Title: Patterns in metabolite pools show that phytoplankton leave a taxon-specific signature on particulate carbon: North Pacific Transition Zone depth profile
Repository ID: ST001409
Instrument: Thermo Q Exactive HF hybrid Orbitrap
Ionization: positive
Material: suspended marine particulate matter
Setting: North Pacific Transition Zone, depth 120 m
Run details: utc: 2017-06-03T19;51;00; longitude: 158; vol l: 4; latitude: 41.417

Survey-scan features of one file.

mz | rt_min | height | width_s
163.526 | 11.42 | 4.8e4 | 22
144.102 | 11.42 | 4.3e4 | 130
188.092 | 11.42 | 4.0e4 | 6
279.019 | 11.42 | 3.6e4 | 87
122.689 | 11.42 | 3.6e4 | 9
146.092 | 11.44 | 1.8e5 | 11
140.047 | 11.44 | 5.3e4 | 11
135.048 | 11.44 | 4.6e4 | 44
228.019 | 11.44 | 4.2e4 | 30
170.118 | 11.44 | 4.2e4 | 157
152.071 | 11.44 | 3.1e4 | 16
148.097 | 11.45 | 5.1e4 | 48
311.068 | 11.45 | 4.3e4 | 33
232.119 | 11.45 | 4.0e4 | 59
142.098 | 11.47 | 3.5e4 | 26
274.274 | 11.47 | 3.0e4 | 4
395.008 | 11.48 | 4.3e4 | 26
167.081 | 11.48 | 3.2e4 | 26
365.207 | 11.50 | 6.6e4 | 91
110.027 | 11.50 | 6.5e4 | 10
313.176 | 11.50 | 6.2e4 | 102
270.279 | 11.50 | 5.0e4 | 30
85.051 | 11.50 | 4.8e4 | 203
179.093 | 11.50 | 4.0e4 | 16
150.112 | 11.50 | 4.0e4 | 21
190.050 | 11.50 | 4.0e4 | 25
649.883 | 11.50 | 3.9e4 | 29
234.134 | 11.50 | 3.7e4 | 41
396.037 | 11.50 | 3.3e4 | 14
244.118 | 11.50 | 3.1e4 | 27
96.064 | 11.52 | 1.5e5 | 179
129.102 | 11.52 | 1.4e5 | 189
128.082 | 11.52 | 9.8e4 | 202
210.072 | 11.52 | 7.5e4 | 8
167.154 | 11.52 | 5.8e4 | 7
277.199 | 11.52 | 4.4e4 | 45
175.098 | 11.52 | 3.4e4 | 27
171.076 | 11.53 | 1.4e5 | 10
152.082 | 11.53 | 8.7e4 | 208
195.088 | 11.53 | 4.7e4 | 38
208.074 | 11.53 | 3.8e4 | 19
128.071 | 11.53 | 3.5e4 | 22
142.071 | 11.53 | 3.1e4 | 14
138.066 | 11.55 | 9.7e4 | 51
213.123 | 11.56 | 1.4e5 | 98
115.059 | 11.56 | 9.6e4 | 24
125.090 | 11.56 | 6.4e4 | 106
587.249 | 11.56 | 4.4e4 | 18
383.218 | 11.58 | 1.5e5 | 204
184.057 | 11.58 | 6.2e4 | 23
122.060 | 11.58 | 3.8e4 | 193
250.129 | 11.58 | 3.5e4 | 6
202.107 | 11.59 | 1.4e5 | 10
172.116 | 11.59 | 1.4e5 | 101
116.071 | 11.59 | 5.5e4 | 101
111.039 | 11.59 | 4.0e4 | 5
273.148 | 11.59 | 3.8e4 | 9
169.097 | 11.59 | 3.1e4 | 13
180.102 | 11.59 | 3.0e4 | 7
117.066 | 11.61 | 1.5e5 | 205
131.118 | 11.61 | 1.5e5 | 201
106.087 | 11.61 | 1.4e5 | 205
241.155 | 11.61 | 1.1e5 | 182
230.140 | 11.61 | 6.5e4 | 61
133.060 | 11.61 | 5.7e4 | 5
126.077 | 11.61 | 5.5e4 | 77
176.082 | 11.61 | 3.5e4 | 10
149.071 | 11.61 | 3.4e4 | 10
226.034 | 11.61 | 3.4e4 | 8
161.096 | 11.61 | 3.2e4 | 13
257.150 | 11.62 | 7.5e4 | 115
168.113 | 11.62 | 4.9e4 | 158
105.034 | 11.62 | 3.0e4 | 6
371.187 | 11.64 | 2.1e5 | 8
204.123 | 11.64 | 2.0e5 | 8
239.139 | 11.64 | 1.5e5 | 116
413.110 | 11.64 | 8.3e4 | 10
325.113 | 11.64 | 7.6e4 | 10
89.042 | 11.64 | 5.8e4 | 8
102.046 | 11.64 | 5.8e4 | 9
151.070 | 11.64 | 5.6e4 | 8
160.097 | 11.64 | 5.4e4 | 94
279.159 | 11.64 | 5.4e4 | 91
384.221 | 11.64 | 4.6e4 | 84
142.098 | 11.64 | 4.3e4 | 59
216.972 | 11.64 | 3.7e4 | 6
168.069 | 11.65 | 1.1e5 | 30
127.039 | 11.65 | 9.6e4 | 9
187.144 | 11.65 | 8.4e4 | 28
337.153 | 11.65 | 7.8e4 | 9
365.105 | 11.65 | 7.3e4 | 9
564.130 | 11.65 | 7.0e4 | 9
376.130 | 11.65 | 6.1e4 | 10
145.050 | 11.65 | 6.0e4 | 9
234.077 | 11.65 | 5.5e4 | 29
150.103 | 11.65 | 5.4e4 | 111
85.029 | 11.65 | 5.2e4 | 8
253.077 | 11.65 | 4.4e4 | 10
108.081 | 11.65 | 3.7e4 | 33
274.274 | 11.65 | 3.0e4 | 11
